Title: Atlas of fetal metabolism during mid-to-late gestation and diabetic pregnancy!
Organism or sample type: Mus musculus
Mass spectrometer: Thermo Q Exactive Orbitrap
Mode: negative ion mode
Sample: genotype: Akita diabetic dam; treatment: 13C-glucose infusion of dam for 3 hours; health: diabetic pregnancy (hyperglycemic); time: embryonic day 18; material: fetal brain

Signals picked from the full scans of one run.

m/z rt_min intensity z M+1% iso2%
148.090 4.84 2.1e4 - - -
418.181 4.84 1.8e4 - - -
244.117 4.84 1.7e4 - - -
139.013 4.84 1.7e4 - - -
266.061 4.84 1.6e4 - - -
191.084 4.84 1.4e4 - - -
297.151 4.84 1.4e4 - - -
185.027 4.84 1.4e4 - - -
117.073 4.84 1.4e4 - - -
166.110 4.84 1.2e4 - - -
155.070 4.84 1.2e4 - - -
201.086 4.84 1.1e4 - - -
116.034 4.89 1.7e5 - - -
150.038 4.89 1.6e5 - - -
74.023 4.89 9.7e4 - - -
140.984 4.89 5.7e4 - - -
210.042 4.89 5.5e4 - - -
104.034 4.89 3.7e4 - - -
320.060 4.89 3.4e4 - - -
168.026 4.89 3.2e4 - - -
357.132 4.89 3.0e4 - - -
317.099 4.89 2.3e4 - - -
293.097 4.89 2.2e4 - - -
148.022 4.89 2.1e4 - - -
361.149 4.89 1.9e4 - - -
278.123 4.89 1.7e4 - - -
289.054 4.89 1.7e4 - - -
234.097 4.89 1.6e4 - - -
211.107 4.89 1.5e4 - - -
143.044 4.89 1.4e4 - - -
145.060 4.89 1.3e4 - - -
203.066 4.95 1.5e5 - - -
192.032 4.95 8.7e4 - - -
291.137 4.95 6.5e4 - - -
320.009 4.95 5.6e4 - - -
126.903 4.95 5.5e4 - - -
404.165 4.95 3.4e4 - - -
146.063 4.95 3.2e4 - - -
176.000 4.95 3.1e4 - - -
216.097 4.95 3.1e4 - - -
182.011 4.95 2.6e4 - - -
209.022 4.95 2.4e4 - - -
184.951 4.95 2.3e4 - - -
266.088 4.95 2.2e4 - - -
120.037 4.95 1.8e4 - - -
183.101 4.95 1.6e4 - - -
219.097 4.95 1.6e4 - - -
287.123 4.95 1.4e4 - - -
82.028 4.95 1.2e4 - - -
320.160 5.00 7.7e4 - - -
182.897 5.00 3.9e4 - - -
125.005 5.00 2.9e4 - - -
392.125 5.00 2.8e4 - - -
205.072 5.00 1.9e4 - - -
89.041 5.00 1.8e4 - - -
168.040 5.00 1.8e4 - - -
203.090 5.00 1.6e4 - - -
337.042 5.00 1.1e4 - - -
414.168 5.05 1.6e5 1 17 -
336.077 5.05 7.1e4 - - -
298.955 5.05 5.9e4 - - -
429.152 5.05 4.7e4 - - -
265.056 5.05 4.3e4 - - -
350.107 5.05 4.1e4 - - -
315.037 5.05 3.8e4 - - -
299.006 5.05 3.6e4 - - -
125.989 5.05 3.0e4 - - -
436.150 5.05 2.8e4 - - -
241.037 5.05 2.7e4 - - -
146.971 5.05 2.3e4 - - -
306.075 5.05 1.4e4 - - -
137.034 5.10 1.5e5 - - -
230.102 5.10 7.9e4 - - -
155.044 5.10 7.6e4 - - -
225.054 5.10 5.7e4 - - -
337.079 5.10 5.5e4 - - -
80.973 5.10 5.4e4 - - -
180.032 5.10 4.2e4 - - -
346.089 5.10 4.1e4 - - -
403.110 5.10 3.2e4 - - -
185.020 5.10 2.8e4 - - -
124.974 5.10 2.7e4 - - -
116.049 5.10 2.6e4 - - -
203.049 5.10 2.0e4 - - -
344.073 5.10 1.8e4 - - -
94.991 5.10 1.6e4 - - -
329.122 5.10 1.5e4 - - -
186.964 5.10 1.4e4 - - -
158.044 5.10 1.3e4 - - -
389.083 5.16 1.9e5 - - -
373.001 5.16 1.9e5 1 13 -
315.001 5.16 1.4e5 - - -
425.107 5.16 9.7e4 1 18 -
122.974 5.16 8.4e4 - - -
347.016 5.16 6.0e4 - - -
259.129 5.16 5.8e4 - - -
264.086 5.16 4.1e4 - - -
199.054 5.16 3.8e4 - - -
380.987 5.16 3.4e4 - - -
467.116 5.16 3.2e4 - - -
249.148 5.16 3.1e4 - - -
338.071 5.16 3.0e4 - - -
199.074 5.16 2.9e4 - - -
199.021 5.16 2.8e4 - - -
199.017 5.16 2.6e4 - - -
433.120 5.16 2.5e4 - - -
447.089 5.16 2.4e4 - - -
204.078 5.16 2.0e4 - - -
368.071 5.16 1.8e4 - - -
293.113 5.16 1.7e4 - - -
346.079 5.16 1.6e4 - - -
325.034 5.21 1.1e5 - - -
225.032 5.21 6.0e4 - - -
154.049 5.21 5.7e4 - - -
373.052 5.21 4.8e4 - - -
78.957 5.21 2.5e4 - - -
450.978 5.21 2.4e4 - - -
437.167 5.21 2.3e4 - - -
379.013 5.21 2.3e4 - - -
636.193 5.21 1.8e4 - - -
503.053 5.21 1.7e4 - - -
254.994 5.21 1.6e4 - - -
193.106 5.21 1.5e4 - - -
242.042 5.21 1.4e4 - - -
221.117 5.21 1.2e4 - - -
141.054 5.21 1.2e4 - - -
199.026 5.26 1.5e5 - - -
317.016 5.26 1.2e5 - - -
199.004 5.26 1.2e5 - - -
303.010 5.26 1.1e5 - - -
182.954 5.26 7.5e4 - - -
621.107 5.26 6.3e4 1 27 -
121.049 5.26 5.6e4 - - -
388.079 5.26 5.6e4 - - -
443.044 5.26 4.9e4 - - -
610.167 5.26 4.9e4 - - -
422.141 5.26 4.7e4 - - -
632.149 5.26 4.3e4 - - -
407.066 5.26 3.5e4 - - -
643.088 5.26 3.3e4 - - -
236.992 5.26 3.3e4 - - -
381.065 5.26 3.0e4 - - -
359.074 5.26 2.8e4 - - -
157.024 5.26 2.8e4 - - -
302.014 5.26 2.7e4 - - -
199.060 5.26 2.4e4 - - -
429.048 5.26 1.7e4 - - -
158.027 5.26 1.6e4 - - -
239.016 5.26 1.5e4 - - -
94.969 5.26 1.4e4 - - -
132.101 5.26 1.4e4 - - -
373.100 5.26 1.4e4 - - -
371.064 5.26 1.2e4 - - -
381.029 5.31 1.4e5 1 16 -
191.046 5.31 6.7e4 - - -
199.044 5.31 5.9e4 - - -
199.111 5.31 5.3e4 - - -
191.089 5.31 4.2e4 - - -
399.048 5.31 3.5e4 - - -
261.004 5.31 2.5e4 - - -
437.036 5.31 2.2e4 - - -
129.057 5.31 2.2e4 - - -
281.051 5.31 1.6e4 - - -
409.073 5.31 1.6e4 - - -
406.071 5.31 1.5e4 - - -
372.969 5.37 9.6e4 1 16 -
390.078 5.37 9.2e4 - - -
413.044 5.37 6.2e4 - - -
265.008 5.37 6.1e4 - - -
261.011 5.37 4.4e4 - - -
129.001 5.37 4.1e4 - - -
411.029 5.37 3.6e4 - - -
129.033 5.37 3.6e4 - - -
363.104 5.37 2.8e4 - - -
414.123 5.37 2.5e4 - - -
363.072 5.37 2.4e4 - - -
171.039 5.37 2.3e4 - - -
217.014 5.37 2.1e4 - - -
326.982 5.37 2.1e4 - - -
160.023 5.37 2.0e4 - - -
305.000 5.37 1.8e4 - - -
286.990 5.37 1.6e4 - - -
392.165 5.37 1.5e4 - - -
146.080 5.42 1.4e5 - - -
242.077 5.42 1.4e5 1 10 -
191.009 5.42 8.4e4 - - -
191.011 5.42 7.6e4 - - -
199.070 5.42 5.8e4 - - -
199.007 5.42 4.3e4 - - -
402.105 5.42 4.2e4 - - -
191.054 5.42 3.3e4 - - -
191.007 5.42 3.1e4 - - -
191.037 5.42 3.0e4 - - -
371.972 5.42 2.8e4 - - -
432.104 5.42 1.7e4 - - -
171.065 5.47 1.9e5 1 7 -
173.055 5.47 1.8e5 1 12 14
222.097 5.47 8.0e4 - - -
293.996 5.47 7.8e4 - - -
351.069 5.47 7.1e4 - - -
159.028 5.47 6.5e4 - - -
191.048 5.47 6.2e4 - - -
420.125 5.47 5.3e4 - - -
213.000 5.47 5.2e4 - - -
191.000 5.47 3.0e4 - - -
433.192 5.47 2.6e4 - - -
94.991 5.47 2.0e4 - - -
465.086 5.47 1.9e4 - - -
191.032 5.47 1.9e4 - - -
305.080 5.47 1.6e4 - - -
187.096 5.52 6.5e4 - - -
343.051 5.52 5.2e4 - - -
190.991 5.52 4.9e4 - - -
190.948 5.52 3.8e4 - - -
412.107 5.52 3.6e4 - - -
182.929 5.52 3.4e4 - - -
250.071 5.52 3.3e4 - - -
190.983 5.52 2.9e4 - - -
125.034 5.52 2.8e4 - - -
116.084 5.52 2.5e4 - - -
279.097 5.52 2.4e4 - - -
369.058 5.52 2.2e4 - - -
116.074 5.52 2.2e4 - - -
166.021 5.52 1.8e4 - - -
223.027 5.52 1.5e4 - - -
252.993 5.52 1.3e4 - - -
264.159 5.52 1.2e4 - - -
86.031 5.52 1.1e4 - - -
152.994 5.57 1.9e5 - - -
435.087 5.57 1.2e5 1 16 -
317.097 5.57 7.9e4 1 18 -
376.116 5.57 4.6e4 - - -
433.120 5.57 4.2e4 - - -
175.071 5.57 3.5e4 - - -
480.137 5.57 3.1e4 - - -
239.565 5.57 2.5e4 - - -
417.077 5.57 2.3e4 - - -
487.129 5.57 2.2e4 - - -
128.978 5.57 2.1e4 - - -
280.104 5.57 1.8e4 - - -
308.097 5.57 1.8e4 - - -
244.058 5.57 1.8e4 - - -
310.128 5.57 1.6e4 - - -
395.093 5.57 1.6e4 - - -
338.107 5.57 1.6e4 - - -
305.035 5.57 1.6e4 - - -
145.085 5.57 1.1e4 - - -
152.021 5.57 1.0e4 - - -
265.043 5.63 6.7e4 - - -
148.061 5.63 4.3e4 - - -
171.076 5.63 4.0e4 - - -
454.148 5.63 3.8e4 - - -
192.086 5.63 3.3e4 - - -
154.946 5.63 2.4e4 - - -
327.043 5.63 2.1e4 - - -
186.060 5.63 1.8e4 - - -
345.021 5.63 1.7e4 - - -
237.133 5.63 1.5e4 - - -
185.091 5.63 1.4e4 - - -
232.923 5.63 1.2e4 - - -
302.134 5.68 3.6e4 - - -
166.060 5.68 2.2e4 - - -
433.071 5.68 2.0e4 - - -
140.976 5.68 1.9e4 - - -
252.045 5.68 1.9e4 - - -
355.096 5.68 1.8e4 - - -
96.983 5.68 1.5e4 - - -
421.166 5.68 1.4e4 - - -
336.118 5.68 1.3e4 - - -
233.076 5.73 1.5e5 1 11 -
105.018 5.73 1.4e5 1 8 -
784.146 5.73 9.3e4 1 35 -
143.044 5.73 6.6e4 - - -
391.569 5.73 4.6e4 - - -
371.081 5.73 4.2e4 - - -
400.089 5.73 3.5e4 - - -
360.103 5.73 3.2e4 - - -
341.071 5.73 2.6e4 - - -
108.028 5.73 2.6e4 - - -
188.937 5.73 2.5e4 - - -
455.094 5.73 2.3e4 - - -
194.990 5.73 2.2e4 - - -
208.068 5.73 2.2e4 - - -
290.028 5.73 1.8e4 - - -
272.017 5.73 1.7e4 - - -
297.045 5.73 1.3e4 - - -
220.935 5.73 1.2e4 - - -
165.075 5.79 1.4e5 - - -
220.081 5.79 2.7e4 - - -
296.072 5.79 2.4e4 - - -
423.088 5.79 1.7e4 - - -
201.086 5.79 1.6e4 - - -
302.053 5.79 1.6e4 - - -
283.077 5.79 1.6e4 - - -
306.056 5.79 1.5e4 - - -
365.034 5.84 8.8e4 1 19 -
254.032 5.84 7.4e4 - - -
182.995 5.84 6.3e4 - - -
177.039 5.84 3.9e4 - - -
347.024 5.84 3.9e4 - - -
145.060 5.84 3.6e4 - - -
361.123 5.84 3.4e4 - - -
205.081 5.84 2.5e4 - - -
128.008 5.84 2.2e4 - - -
240.053 5.84 2.1e4 - - -
170.081 5.84 2.0e4 - - -
384.095 5.84 2.0e4 - - -
216.013 5.84 1.9e4 - - -
276.930 5.84 1.9e4 - - -
94.991 5.84 1.8e4 - - -
179.033 5.84 1.5e4 - - -
172.956 5.89 1.2e5 - - -
88.039 5.89 8.4e4 - - -
131.044 5.89 6.6e4 - - -
187.107 5.89 6.1e4 - - -
212.022 5.89 5.7e4 - - -
222.042 5.89 4.5e4 - - -
305.061 5.89 2.6e4 - - -
138.021 5.89 2.4e4 - - -
320.060 5.89 1.9e4 - - -
196.027 5.89 1.8e4 - - -
336.897 5.89 1.6e4 - - -
152.979 5.89 1.6e4 - - -
364.050 5.89 1.5e4 - - -
342.132 5.89 1.4e4 - - -
173.956 5.89 1.2e4 - - -
300.038 5.95 1.8e5 1 7 -
270.064 5.95 1.6e5 1 15 -
117.064 5.95 9.8e4 - - -
252.107 5.95 9.7e4 - - -
413.134 5.95 9.6e4 - - -
242.040 5.95 9.3e4 - - -
354.081 5.95 9.2e4 1 21 -
354.030 5.95 8.5e4 - - -
226.037 5.95 7.1e4 - - -
429.149 5.95 5.6e4 1 26 -
118.068 5.95 4.8e4 - - -
216.086 5.95 4.2e4 - - -
218.021 5.95 3.8e4 - - -
377.154 5.95 3.0e4 - - -
602.238 5.95 2.9e4 - - -
371.107 5.95 2.5e4 - - -
364.983 5.95 2.1e4 - - -
166.016 5.95 1.9e4 - - -
317.111 5.95 1.8e4 - - -
115.051 5.95 1.8e4 - - -
435.116 5.95 1.7e4 - - -
390.979 5.95 1.7e4 - - -
185.044 5.95 1.5e4 - - -
232.092 5.95 1.5e4 - - -
124.006 5.95 1.3e4 - - -
213.184 5.95 1.2e4 - - -
251.164 5.95 1.1e4 - - -
372.091 6.00 1.7e5 1 15 -
350.092 6.00 1.1e5 - - -
239.002 6.00 9.4e4 - - -
405.102 6.00 7.5e4 - - -
236.003 6.00 7.4e4 - - -
334.990 6.00 7.3e4 - - -
316.979 6.00 6.5e4 - - -
594.207 6.00 6.2e4 1 30 -
229.047 6.00 6.2e4 - - -
399.094 6.00 4.7e4 - - -
114.041 6.00 4.2e4 - - -
392.057 6.00 3.9e4 - - -
361.138 6.00 3.4e4 - - -
217.117 6.00 3.1e4 - - -
114.058 6.00 3.0e4 - - -
277.085 6.00 3.0e4 - - -
163.038 6.00 3.0e4 - - -
114.018 6.00 2.9e4 - - -
378.102 6.00 2.6e4 - - -
333.010 6.00 2.5e4 - - -
253.030 6.00 2.5e4 - - -
223.071 6.00 2.3e4 - - -
236.172 6.00 2.2e4 - - -
369.108 6.00 1.9e4 - - -
406.900 6.00 1.8e4 - - -
376.063 6.00 1.8e4 - - -
215.102 6.00 1.7e4 - - -
258.013 6.00 1.7e4 - - -
118.021 6.00 1.6e4 - - -
299.096 6.00 1.5e4 - - -
166.058 6.00 1.3e4 - - -
295.082 6.05 2.0e5 1 19 -
132.028 6.05 1.9e5 - - -
252.064 6.05 9.5e4 1 23 22
282.083 6.05 7.7e4 - - -
182.935 6.05 6.3e4 - - -
308.993 6.05 5.2e4 - - -
167.011 6.05 4.7e4 - - -
331.069 6.05 4.4e4 - - -
294.086 6.05 4.3e4 - - -
180.038 6.05 3.0e4 - - -
152.533 6.05 2.9e4 - - -
114.067 6.05 2.8e4 - - -
178.053 6.05 2.6e4 - - -
370.067 6.05 2.5e4 - - -
238.006 6.05 2.5e4 - - -
308.011 6.05 2.2e4 - - -
